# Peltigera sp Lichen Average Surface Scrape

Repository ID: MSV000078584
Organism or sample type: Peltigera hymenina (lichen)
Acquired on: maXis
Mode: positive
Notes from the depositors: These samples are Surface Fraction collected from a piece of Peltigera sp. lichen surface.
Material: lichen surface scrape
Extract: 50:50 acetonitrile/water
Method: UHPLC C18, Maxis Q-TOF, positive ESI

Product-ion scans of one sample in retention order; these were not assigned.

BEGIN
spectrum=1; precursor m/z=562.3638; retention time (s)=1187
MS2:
(562.3708 1000),(560.5290 129),(560.3914 93),(559.5076 105),(559.3693 75),(552.3651 50),(551.8881 55),(525.4013 53),(506.9641 53),(430.9155 142)
(266.9628 59),(243.9347 48),(226.9518 129),(144.0754 49)
END

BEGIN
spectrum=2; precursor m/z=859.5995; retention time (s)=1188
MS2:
(724.4652 103),(686.4271 99),(650.8389 97),(648.8348 106),(583.8980 110),(451.2147 142),(442.3007 312),(441.2965 1000),(423.3729 119),(419.3324 97)
(265.9570 99),(226.9522 254),(201.1126 95),(158.9621 144)
END

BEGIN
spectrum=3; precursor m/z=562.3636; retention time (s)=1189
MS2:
(562.3666 1000),(560.5118 70),(560.3987 43),(559.8878 46),(559.5140 168),(559.4036 60),(559.3737 52),(551.8680 41),(430.9148 75),(425.1337 39)
(362.9216 82),(294.9399 77),(226.9516 111),(158.9645 76)
END

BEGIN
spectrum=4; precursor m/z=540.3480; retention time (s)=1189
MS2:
(540.3533 1000),(496.3369 122),(469.3156 96),(457.9464 96),(442.2951 131),(441.2934 251),(337.1304 106),(282.3010 94),(265.9570 203),(226.9473 375)
(174.9313 100),(135.0028 108),(128.9561 122),(90.9839 112)
END

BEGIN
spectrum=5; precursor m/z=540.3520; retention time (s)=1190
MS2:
(540.3535 1000),(537.8793 82),(537.5701 55),(537.3918 74),(442.2934 115),(441.2998 206),(430.9238 53),(273.0152 53),(265.9563 95),(226.9565 105)
(210.1127 57),(163.1029 53),(158.9622 51),(129.9877 82)
END

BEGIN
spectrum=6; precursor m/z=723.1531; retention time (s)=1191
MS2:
(723.1609 160),(721.4747 103),(721.1687 212),(720.4922 92),(719.4609 70),(687.4330 75),(686.4283 342),(685.4318 1000),(447.9014 99),(430.9125 87)
(361.1886 59),(226.9521 166),(217.1011 56),(158.9653 84)
END

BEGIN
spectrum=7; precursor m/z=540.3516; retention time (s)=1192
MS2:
(540.3521 1000),(538.5316 78),(523.3790 87),(485.3347 77),(469.2987 74),(449.3288 90),(441.2997 198),(415.8177 80),(337.1342 132),(336.9309 99)
(282.2797 101),(265.9681 121),(228.9494 81),(129.9902 69)
END

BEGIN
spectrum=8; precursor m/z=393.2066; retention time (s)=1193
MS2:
(393.2091 1000),(391.2362 27),(373.3560 33),(331.1711 27),(330.8995 39),(329.1857 27),(324.4041 29),(323.0612 29),(241.8931 29),(234.0488 27)
(192.9687 29),(191.8065 28),(136.1112 28),(92.9191 27)
END

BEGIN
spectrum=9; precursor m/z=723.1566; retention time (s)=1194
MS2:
(721.4233 96),(721.1677 263),(720.4959 135),(686.4368 326),(685.4338 1000),(664.4498 93),(566.8840 92),(443.1231 84),(362.9205 87),(315.2248 120)
(226.9502 228),(163.0726 101),(158.9608 109),(129.9877 108)
END

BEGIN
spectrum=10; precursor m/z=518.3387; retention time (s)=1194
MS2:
(518.3411 1000),(515.3442 106),(513.2330 82),(481.3607 88),(477.2170 100),(430.2834 97),(393.2025 100),(362.9191 111),(330.8629 89),(265.9620 82)
(254.1221 89),(243.9484 100),(226.9530 131),(106.9472 91)
END

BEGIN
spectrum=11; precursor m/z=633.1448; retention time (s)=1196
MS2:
(633.1493 1000),(631.4437 112),(631.1416 47),(630.1810 43),(566.8847 51),(498.8976 45),(430.9167 237),(427.3041 45),(362.9252 308),(294.9398 59)
(235.1553 43),(226.9514 327),(217.1085 45),(158.9628 170)
END

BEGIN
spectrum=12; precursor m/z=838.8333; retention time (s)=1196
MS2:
(775.5251 122),(703.8813 152),(702.8705 186),(634.8762 300),(566.8919 376),(498.9062 219),(430.9128 390),(362.9210 236),(228.9522 133),(226.9503 764)
(175.1286 145),(173.0784 1000),(158.9625 228),(145.9854 127)
END

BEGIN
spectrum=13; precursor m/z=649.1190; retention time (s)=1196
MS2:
(649.1237 1000),(647.5570 102),(647.4335 123),(646.9740 98),(645.3904 96),(456.3421 96),(447.8885 108),(391.2163 100),(379.9211 161),(366.1381 96)
(362.9287 106),(243.9433 106),(226.9497 358),(158.9627 278)
END

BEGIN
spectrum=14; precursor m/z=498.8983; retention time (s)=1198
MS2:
(497.3337 230),(496.8362 598),(496.3283 1000),(430.9109 79),(362.9286 301),(356.0221 70),(294.9399 137),(244.9520 60),(241.2097 59),(228.9629 116)
(226.9517 590),(158.9889 57),(158.9627 236),(132.1628 58)
END

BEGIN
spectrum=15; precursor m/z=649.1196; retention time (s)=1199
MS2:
(649.1224 1000),(647.5430 226),(647.4284 166),(647.1871 95),(646.5008 107),(591.3938 93),(521.8774 93),(403.2915 99),(362.9114 97),(228.9674 127)
(226.9531 240),(217.1048 119),(184.8908 93),(174.9332 152)
END

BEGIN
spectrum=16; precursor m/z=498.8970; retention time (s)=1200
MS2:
(497.3251 116),(496.9703 83),(496.8282 389),(496.7618 69),(496.3292 888),(455.3127 70),(437.9558 62),(430.9166 119),(362.9270 149),(296.2845 63)
(227.9535 89),(226.9511 1000),(158.9636 150),(90.9753 62)
END

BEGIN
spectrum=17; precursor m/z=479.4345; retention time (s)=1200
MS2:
(479.4367 1000),(477.4281 103),(475.7450 105),(463.4225 133),(462.4280 213),(461.4280 340),(442.2836 129),(441.2963 272),(422.3671 154),(396.1687 95)
(343.1246 165),(321.3238 251),(256.2623 156),(231.9465 99)
END

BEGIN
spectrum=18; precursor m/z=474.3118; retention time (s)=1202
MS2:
(474.3157 1000),(472.3402 119),(472.2917 110),(471.3365 131),(463.3121 96),(438.3144 92),(430.9040 99),(321.3395 78),(300.2272 99),(270.9706 87)
(266.9787 80),(188.1008 87),(166.0933 113),(158.9864 82)
END

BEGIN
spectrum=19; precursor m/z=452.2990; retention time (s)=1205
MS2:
(452.3029 1000),(450.2533 91),(409.3817 101),(386.1807 141),(385.1815 121),(348.3835 89),(343.1136 115),(329.1770 103),(293.2877 99),(236.9811 89)
(232.2104 85),(232.1224 123),(214.0025 87),(99.0628 89)
END

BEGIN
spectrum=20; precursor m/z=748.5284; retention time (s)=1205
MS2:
(748.5347 1000),(745.3984 105),(730.5532 97),(710.3798 95),(709.3884 196),(615.4866 105),(599.0297 99),(430.9161 105),(341.2396 103),(242.9244 143)
(227.9507 112),(226.9522 264),(185.0424 182),(179.1474 114)
END

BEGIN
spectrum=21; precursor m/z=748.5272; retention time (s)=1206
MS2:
(748.5286 1000),(746.4860 132),(735.4756 84),(586.5461 82),(508.3391 88),(480.3003 84),(342.9693 107),(318.2273 86),(307.1808 80),(265.9625 89)
(238.9118 120),(226.9447 209),(200.9583 107),(158.9635 102)
END

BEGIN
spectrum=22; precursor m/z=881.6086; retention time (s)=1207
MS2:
(881.6074 388),(879.6387 50),(789.0993 47),(749.5366 75),(748.5258 222),(477.1345 50),(456.3247 50),(441.2891 119),(352.1675 49),(337.0570 48)
(327.1482 47),(226.9471 128),(218.1106 226),(217.1046 1000)
END

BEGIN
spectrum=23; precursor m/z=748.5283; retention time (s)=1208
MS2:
(748.5315 1000),(745.5604 58),(615.4795 58),(566.8829 40),(447.8777 33),(437.1930 33),(381.7938 34),(364.9274 33),(362.9331 38),(336.9106 32)
(281.0247 35),(271.1142 32),(226.9512 79),(216.9264 35)
END

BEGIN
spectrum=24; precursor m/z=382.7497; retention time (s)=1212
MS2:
(382.7518 1000),(376.2036 108),(364.7420 96),(364.1949 91),(350.7390 107),(336.9917 98),(326.2062 199),(295.1927 87),(278.9239 99),(256.9956 87)
(232.9328 117),(219.0238 94),(214.9135 174),(145.9518 89)
END

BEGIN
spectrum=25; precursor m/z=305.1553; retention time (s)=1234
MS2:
(305.1570 1000),(286.9416 62),(283.8893 56),(281.9138 73),(280.8669 134),(265.9064 66),(263.9031 83),(262.8568 85),(258.8879 61),(239.9237 73)
(230.7598 64),(219.0279 59),(208.0094 55),(190.8698 108)
END

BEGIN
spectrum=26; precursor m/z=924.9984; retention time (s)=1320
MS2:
(923.0088 276),(922.0098 1000),(789.9904 62)
END
